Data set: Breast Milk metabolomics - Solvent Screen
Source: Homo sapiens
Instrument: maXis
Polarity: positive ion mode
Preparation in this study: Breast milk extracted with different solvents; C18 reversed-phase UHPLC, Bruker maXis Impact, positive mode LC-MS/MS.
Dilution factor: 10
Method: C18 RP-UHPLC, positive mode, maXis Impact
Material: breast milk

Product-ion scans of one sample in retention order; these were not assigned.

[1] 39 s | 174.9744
# Ion m/z | RA
88.982 | 1054
104.996 | 1024
106.991 | 2817
120.951 | 2063
124.978 | 1039
125.998 | 1490
134.977 | 1777
138.950 | 2424
139.951 | 1099
140.975 | 979
142.983 | 1024
148.954 | 1009
156.964 | 4187
174.972 | 10000

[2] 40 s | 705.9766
# Ion m/z | RA
86.909 | 824
266.952 | 767
365.104 | 2720
416.944 | 847
472.148 | 711
539.738 | 779
574.249 | 756
582.021 | 801
602.022 | 1287
644.011 | 10000
644.086 | 892
645.017 | 1896
657.974 | 925
705.984 | 1953

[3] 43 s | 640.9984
# Ion m/z | RA
289.945 | 6206
318.989 | 4712
332.163 | 3506
355.964 | 3679
356.973 | 3506
409.887 | 4482
458.777 | 4023
461.374 | 3447
462.014 | 3562
517.989 | 3621
567.614 | 3621
602.024 | 10000
603.030 | 3562
622.079 | 3794

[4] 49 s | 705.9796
# Ion m/z | RA
86.912 | 815
205.035 | 570
359.294 | 675
458.866 | 631
468.790 | 631
540.005 | 938
542.763 | 622
562.011 | 710
602.021 | 1841
622.048 | 675
637.970 | 718
644.011 | 10000
645.009 | 1797
705.980 | 1971

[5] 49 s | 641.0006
# Ion m/z | RA
291.891 | 2747
310.984 | 2407
378.961 | 2542
405.896 | 2135
448.847 | 2305
450.343 | 2102
478.141 | 2238
514.921 | 2542
538.059 | 2238
562.004 | 4441
597.186 | 2474
600.435 | 2203
602.021 | 10000
609.122 | 2238

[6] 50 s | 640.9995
# Ion m/z | RA
99.995 | 2668
154.046 | 2482
311.946 | 2593
314.669 | 2330
365.094 | 4097
376.381 | 2368
444.989 | 2969
511.171 | 2969
518.016 | 2708
561.992 | 2368
577.426 | 2632
582.014 | 2668
602.021 | 10000
604.793 | 2330

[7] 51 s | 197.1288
# Ion m/z | RA
106.992 | 1914
116.972 | 1661
120.954 | 2659
122.949 | 1852
124.110 | 1630
138.950 | 4067
139.962 | 1471
152.952 | 1709
156.966 | 7690
158.970 | 3655
174.980 | 10000
176.982 | 3623
192.984 | 1725
194.992 | 1757

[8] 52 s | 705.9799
# Ion m/z | RA
163.145 | 533
170.999 | 621
212.885 | 542
448.935 | 760
465.524 | 629
508.769 | 717
602.024 | 1504
603.028 | 664
605.864 | 533
622.032 | 586
644.010 | 10000
644.079 | 1189
645.011 | 1355
705.983 | 2527

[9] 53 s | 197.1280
# Ion m/z | RA
84.957 | 1189
106.991 | 1810
116.979 | 1567
120.956 | 1973
132.902 | 1041
138.963 | 2905
140.960 | 1770
156.963 | 6094
158.970 | 1094
170.965 | 2783
172.954 | 1014
174.974 | 10000
176.981 | 2041
192.985 | 1567

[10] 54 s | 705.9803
# Ion m/z | RA
84.957 | 709
435.985 | 530
513.885 | 615
515.350 | 607
528.397 | 658
541.735 | 701
544.798 | 538
582.029 | 684
592.237 | 641
602.022 | 1641
644.009 | 10000
645.013 | 3120
666.972 | 573
705.978 | 1760

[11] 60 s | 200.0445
# Ion m/z | RA
98.976 | 1382
106.992 | 2102
116.931 | 1816
116.977 | 1471
120.953 | 3379
122.948 | 1802
134.947 | 1277
138.960 | 2688
140.960 | 2117
156.967 | 2372
158.969 | 3484
174.977 | 10000
175.971 | 2072
176.980 | 4189

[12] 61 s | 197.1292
# Ion m/z | RA
105.071 | 1292
106.993 | 1416
116.929 | 1575
120.953 | 2512
136.935 | 1735
137.068 | 1912
138.955 | 7910
140.959 | 2318
156.965 | 5591
158.966 | 1646
170.966 | 1646
174.974 | 10000
175.976 | 1823
176.980 | 3098

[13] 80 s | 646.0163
# Ion m/z | RA
179.074 | 489
263.011 | 497
341.223 | 489
426.446 | 474
438.900 | 823
439.850 | 474
473.800 | 505
510.928 | 559
517.758 | 489
600.255 | 512
643.893 | 551
644.009 | 10000
644.181 | 551
646.016 | 1157

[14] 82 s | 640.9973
# Ion m/z | RA
211.140 | 3484
260.785 | 3877
280.958 | 3821
320.998 | 3596
366.870 | 3989
430.941 | 3540
434.137 | 3484
499.810 | 4102
524.010 | 3708
529.786 | 3765
582.012 | 4270
582.726 | 3765
602.021 | 10000
603.024 | 5059

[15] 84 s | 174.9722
# Ion m/z | RA
77.038 | 1313
92.900 | 1036
92.952 | 1051
106.992 | 1715
116.928 | 1360
120.955 | 1561
125.002 | 1329
138.960 | 2690
142.993 | 1097
147.099 | 1237
156.961 | 2983
157.963 | 1283
158.970 | 1901
174.972 | 10000

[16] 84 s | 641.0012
# Ion m/z | RA
332.868 | 1801
428.839 | 1914
473.497 | 1971
482.436 | 2029
506.722 | 1886
520.113 | 2172
522.750 | 1914
530.752 | 1801
540.004 | 1914
542.007 | 2400
543.018 | 2057
602.021 | 10000
603.017 | 4485
635.838 | 1857

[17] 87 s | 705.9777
# Ion m/z | RA
84.912 | 655
460.818 | 747
492.235 | 572
521.288 | 600
546.804 | 664
549.802 | 600
602.021 | 2140
603.026 | 673
622.034 | 738
623.706 | 793
644.010 | 10000
645.011 | 1652
685.984 | 941
705.977 | 1864

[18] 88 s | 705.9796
# Ion m/z | RA
379.879 | 674
495.779 | 684
496.762 | 674
517.654 | 876
573.425 | 693
584.090 | 654
602.017 | 1241
603.019 | 953
603.098 | 741
622.024 | 1588
644.009 | 10000
645.010 | 1328
690.029 | 635
705.975 | 4197

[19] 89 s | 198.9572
# Ion m/z | RA
78.985 | 983
84.961 | 945
116.929 | 1366
120.953 | 1980
122.935 | 983
138.955 | 4163
156.965 | 5977
158.965 | 2529
168.960 | 1226
170.965 | 970
174.975 | 10000
175.971 | 2031
176.982 | 1967
194.985 | 1316

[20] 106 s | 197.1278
# Ion m/z | RA
95.091 | 1296
98.056 | 1440
106.991 | 2096
116.977 | 3440
120.954 | 2240
138.954 | 3201
154.073 | 2303
156.965 | 7520
157.965 | 1376
158.969 | 2480
170.962 | 2017
174.975 | 10000
176.981 | 1456
197.127 | 2096

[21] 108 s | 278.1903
# Ion m/z | RA
105.071 | 1660
134.941 | 2480
149.024 | 3555
152.948 | 1641
155.083 | 2168
170.964 | 2070
194.911 | 1914
198.931 | 2754
200.930 | 1914
224.955 | 1621
234.951 | 10000
260.946 | 2051
272.913 | 1777
278.190 | 2168

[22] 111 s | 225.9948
# Ion m/z | RA
104.958 | 1355
119.021 | 1098
120.954 | 1766
122.953 | 1252
138.963 | 4717
156.974 | 10000
158.967 | 1304
166.959 | 1544
167.961 | 1149
174.984 | 3618
184.971 | 7100
200.952 | 1115
204.930 | 1149
209.057 | 1235

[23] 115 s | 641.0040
# Ion m/z | RA
262.006 | 2996
386.826 | 2700
397.149 | 2742
420.856 | 2659
459.041 | 3123
467.826 | 3376
474.462 | 3291
518.027 | 2996
523.805 | 2913
527.323 | 2659
549.783 | 3206
600.981 | 2786
602.018 | 10000
603.026 | 5146

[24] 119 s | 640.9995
# Ion m/z | RA
409.207 | 4167
433.453 | 3386
442.334 | 3855
475.424 | 3594
499.743 | 3438
506.753 | 4062
508.886 | 3750
518.004 | 4531
536.289 | 3386
552.779 | 3542
582.005 | 4114
602.024 | 10000
603.026 | 4636
608.548 | 3645

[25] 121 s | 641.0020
# Ion m/z | RA
330.968 | 2583
337.999 | 2769
352.857 | 2362
370.365 | 2620
415.978 | 2878
435.069 | 2583
447.748 | 2988
518.004 | 3137
522.000 | 3025
550.263 | 2656
553.789 | 2399
582.014 | 3469
602.022 | 10000
622.025 | 2988

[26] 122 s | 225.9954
# Ion m/z | RA
66.956 | 1371
81.033 | 1333
84.961 | 1611
120.953 | 1777
136.961 | 1426
138.963 | 2185
140.848 | 1462
156.973 | 6816
160.087 | 1260
166.961 | 1648
174.985 | 10000
176.987 | 1926
184.970 | 2778
194.915 | 1241

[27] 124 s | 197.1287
# Ion m/z | RA
97.053 | 1331
98.060 | 1548
120.951 | 2979
122.947 | 1797
134.941 | 1381
138.962 | 3462
139.948 | 1864
153.068 | 2379
156.963 | 10000
157.960 | 1963
158.969 | 1814
170.965 | 1830
174.977 | 9336
175.974 | 1581

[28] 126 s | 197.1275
# Ion m/z | RA
106.051 | 1002
116.930 | 988
120.952 | 1255
123.054 | 1161
125.001 | 988
138.957 | 2296
140.960 | 1241
154.072 | 2764
156.966 | 3057
174.975 | 10000
175.025 | 1068
175.972 | 1749
176.981 | 1963
192.984 | 1362

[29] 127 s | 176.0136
# Ion m/z | RA
92.900 | 1136
115.060 | 1296
118.917 | 1385
120.951 | 2185
130.008 | 1155
138.955 | 2593
140.965 | 1119
156.963 | 10000
157.035 | 1190
158.973 | 2842
163.955 | 1048
163.973 | 1013
165.103 | 1013
171.983 | 1172

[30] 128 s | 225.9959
# Ion m/z | RA
120.955 | 2781
138.962 | 10000
141.030 | 1231
146.918 | 1567
156.974 | 8174
158.979 | 1231
166.959 | 2686
167.953 | 1250
171.943 | 1473
174.986 | 3713
184.970 | 5225
185.073 | 1381
191.947 | 1250
212.931 | 1324

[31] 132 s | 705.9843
# Ion m/z | RA
332.939 | 659
386.283 | 698
447.942 | 737
477.789 | 882
485.901 | 698
526.981 | 727
528.785 | 649
571.338 | 717
602.020 | 1967
644.013 | 10000
645.012 | 2568
646.009 | 814
705.976 | 901
705.984 | 1841

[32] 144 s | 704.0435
# Ion m/z | RA
121.860 | 750
222.997 | 790
437.477 | 698
445.811 | 750
451.880 | 698
467.461 | 1797
469.827 | 709
472.801 | 739
557.346 | 698
602.023 | 1458
644.010 | 10000
644.106 | 688
645.008 | 1129
646.032 | 822

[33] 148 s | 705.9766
# Ion m/z | RA
84.914 | 958
289.951 | 776
342.310 | 595
353.975 | 706
397.827 | 736
461.373 | 676
468.493 | 706
539.872 | 645
540.611 | 806
545.229 | 665
644.011 | 10000
645.017 | 2722
683.984 | 696
705.984 | 1624

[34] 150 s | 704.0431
# Ion m/z | RA
84.960 | 714
404.935 | 735
449.462 | 681
526.297 | 659
526.775 | 638
550.431 | 703
578.845 | 714
601.254 | 703
602.028 | 1146
644.007 | 10000
645.010 | 1632
646.001 | 984
685.951 | 768
685.997 | 768

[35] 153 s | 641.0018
# Ion m/z | RA
150.006 | 1611
330.032 | 1842
376.963 | 1611
426.336 | 1688
436.982 | 1637
475.983 | 1791
489.118 | 1740
518.005 | 1740
521.996 | 1637
546.730 | 1611
582.012 | 1637
602.022 | 10000
603.036 | 2046
622.022 | 2966

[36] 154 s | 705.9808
# Ion m/z | RA
115.058 | 825
277.189 | 740
462.848 | 850
482.476 | 728
515.851 | 801
519.111 | 740
565.901 | 1165
602.023 | 1274
603.054 | 789
644.011 | 10000
645.009 | 2257
646.010 | 947
677.979 | 1444
705.984 | 1881

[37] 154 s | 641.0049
# Ion m/z | RA
146.019 | 2307
206.969 | 2238
309.986 | 2238
342.242 | 2412
416.351 | 2937
462.826 | 2448
466.821 | 2727
474.908 | 2307
505.877 | 2483
518.005 | 2727
529.292 | 2412
582.031 | 4197
602.022 | 10000
622.041 | 2168

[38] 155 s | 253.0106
# Ion m/z | RA
62.005 | 591
95.089 | 615
98.988 | 598
174.983 | 966
198.929 | 2722
200.932 | 646
201.924 | 950
203.932 | 654
212.936 | 766
216.937 | 2881
217.944 | 806
218.940 | 989
234.951 | 10000
236.947 | 814

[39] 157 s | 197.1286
# Ion m/z | RA
95.058 | 948
106.994 | 1072
118.920 | 1372
120.953 | 1683
138.955 | 4800
140.960 | 1758
142.908 | 948
156.970 | 2219
163.015 | 923
174.974 | 10000
176.979 | 2729
179.969 | 1659
192.984 | 1085
193.998 | 985

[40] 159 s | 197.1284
# Ion m/z | RA
106.990 | 1694
113.965 | 1283
117.978 | 1201
120.953 | 3289
138.954 | 4277
140.956 | 2188
152.056 | 1316
156.968 | 3093
158.971 | 1595
169.133 | 1875
174.976 | 10000
175.969 | 1694
176.983 | 4343
192.986 | 2007

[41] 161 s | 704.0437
# Ion m/z | RA
388.889 | 610
392.815 | 687
417.374 | 627
476.918 | 670
480.365 | 610
482.266 | 550
549.606 | 593
573.068 | 550
602.018 | 1383
644.010 | 10000
644.089 | 704
645.007 | 1538
666.745 | 567
685.968 | 593

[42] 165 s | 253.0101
# Ion m/z | RA
81.961 | 1387
142.101 | 1370
152.946 | 2045
174.988 | 1647
180.923 | 1733
193.979 | 1733
198.930 | 3691
198.967 | 2218
199.932 | 1300
216.943 | 6587
217.938 | 2114
234.951 | 10000
235.953 | 1404
236.946 | 1404

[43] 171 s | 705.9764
# Ion m/z | RA
110.073 | 794
343.820 | 863
403.900 | 782
439.317 | 737
492.306 | 828
510.259 | 840
523.418 | 748
534.147 | 759
550.165 | 794
602.019 | 1243
622.019 | 1001
644.009 | 10000
645.014 | 2842
705.981 | 1393

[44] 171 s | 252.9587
# Ion m/z | RA
96.090 | 781
151.011 | 1604
158.923 | 1115
174.983 | 1802
176.937 | 823
187.062 | 812
191.939 | 1208
198.930 | 1677
216.940 | 2438
218.931 | 958
224.981 | 781
234.952 | 10000
235.949 | 1833
252.962 | 1886

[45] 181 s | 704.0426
# Ion m/z | RA
388.827 | 585
393.994 | 558
404.911 | 539
406.850 | 777
468.093 | 777
490.772 | 539
526.830 | 585
535.493 | 640
566.799 | 558
602.009 | 1279
644.008 | 10000
644.115 | 567
645.018 | 1746
646.016 | 1078

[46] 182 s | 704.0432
# Ion m/z | RA
84.080 | 817
511.301 | 828
527.825 | 882
538.262 | 753
543.194 | 871
547.799 | 871
548.698 | 785
602.020 | 892
608.235 | 720
608.323 | 839
616.983 | 731
640.181 | 774
644.008 | 10000
645.015 | 1140

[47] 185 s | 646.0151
# Ion m/z | RA
279.045 | 997
360.011 | 896
366.866 | 1055
380.868 | 853
426.882 | 867
457.322 | 1011
462.882 | 954
493.754 | 838
529.416 | 954
537.856 | 896
542.125 | 939
565.007 | 1127
567.931 | 1041
644.009 | 10000

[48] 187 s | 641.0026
# Ion m/z | RA
237.286 | 3423
294.880 | 3423
328.009 | 3586
366.870 | 3369
374.347 | 3369
391.084 | 4021
485.752 | 3315
501.273 | 4131
513.263 | 3315
582.013 | 3804
591.700 | 3967
602.021 | 10000
622.099 | 3423
637.959 | 4238

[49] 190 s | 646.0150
# Ion m/z | RA
304.883 | 1083
357.105 | 1083
379.860 | 1083
427.354 | 1100
441.361 | 1564
485.690 | 1065
501.946 | 1185
527.752 | 1460
533.839 | 1083
548.740 | 1117
552.776 | 1357
557.778 | 1323
601.717 | 1237
644.010 | 10000

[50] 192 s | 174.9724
# Ion m/z | RA
88.952 | 1295
92.902 | 1147
106.997 | 1049
120.924 | 1082
122.955 | 1000
133.979 | 1229
136.943 | 1066
140.961 | 2164
142.988 | 1344
152.955 | 1410
156.962 | 6870
157.961 | 1853
171.980 | 1147
174.974 | 10000

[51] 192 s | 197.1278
# Ion m/z | RA
98.064 | 1600
110.971 | 1370
116.931 | 1508
120.953 | 1647
138.952 | 7109
139.952 | 1523
154.075 | 1215
156.962 | 10000
158.971 | 2153
166.960 | 1154
174.976 | 5601
175.989 | 1400
176.983 | 1985
194.992 | 1738

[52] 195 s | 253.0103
# Ion m/z | RA
107.012 | 1031
117.084 | 975
134.941 | 1267
154.913 | 947
172.933 | 947
172.962 | 1044
174.096 | 947
197.900 | 1072
198.930 | 3425
200.930 | 1226
216.940 | 3872
219.935 | 1421
234.951 | 10000
236.951 | 1615

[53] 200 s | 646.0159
# Ion m/z | RA
142.951 | 866
388.893 | 781
425.812 | 878
449.816 | 756
451.280 | 768
467.955 | 720
468.433 | 720
493.487 | 829
494.244 | 756
534.822 | 768
539.245 | 768
600.517 | 756
622.017 | 1525
644.012 | 10000

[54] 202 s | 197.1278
# Ion m/z | RA
89.941 | 1373
104.963 | 1049
120.951 | 5571
126.976 | 1127
138.954 | 2377
140.960 | 2886
156.965 | 6807
158.968 | 2314
174.973 | 10000
175.974 | 1868
176.968 | 2238
176.985 | 1960
177.061 | 1157
192.985 | 2361

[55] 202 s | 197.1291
# Ion m/z | RA
98.102 | 876
106.990 | 1320
120.952 | 1663
138.955 | 3159
140.962 | 1117
154.077 | 1053
156.066 | 914
156.964 | 2742
158.972 | 1244
173.074 | 1028
174.975 | 10000
175.977 | 1523
176.980 | 2411
181.073 | 1510

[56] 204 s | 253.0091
# Ion m/z | RA
61.054 | 1333
112.921 | 1389
118.993 | 2888
152.955 | 1389
154.943 | 1444
172.093 | 1371
198.926 | 4111
216.941 | 5684
218.936 | 2167
221.948 | 1278
230.940 | 1704
234.950 | 10000
235.952 | 1888
237.970 | 1351

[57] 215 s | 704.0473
# Ion m/z | RA
336.900 | 1266
427.786 | 939
440.776 | 830
464.821 | 939
470.785 | 857
515.842 | 844
521.765 | 1034
527.337 | 884
557.421 | 857
602.011 | 1047
608.809 | 857
622.033 | 1320
644.010 | 10000
645.007 | 1061

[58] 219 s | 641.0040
# Ion m/z | RA
169.130 | 2000
410.817 | 2063
426.836 | 2158
452.417 | 2285
454.270 | 2634
537.423 | 2063
539.994 | 2285
547.255 | 2063
560.758 | 2031
589.816 | 2317
602.019 | 10000
604.039 | 2698
617.980 | 2507
622.022 | 3333

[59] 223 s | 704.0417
# Ion m/z | RA
454.266 | 831
461.860 | 681
475.842 | 907
502.480 | 734
540.848 | 767
558.257 | 734
582.018 | 929
590.719 | 756
602.045 | 929
640.931 | 691
644.012 | 10000
644.083 | 875
645.012 | 3013
646.013 | 1199

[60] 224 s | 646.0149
# Ion m/z | RA
322.882 | 799
343.165 | 852
429.758 | 1052
430.817 | 852
435.318 | 932
481.804 | 959
489.729 | 865
500.824 | 985
528.877 | 972
539.683 | 799
543.569 | 1039
578.784 | 906
643.001 | 852
644.010 | 10000
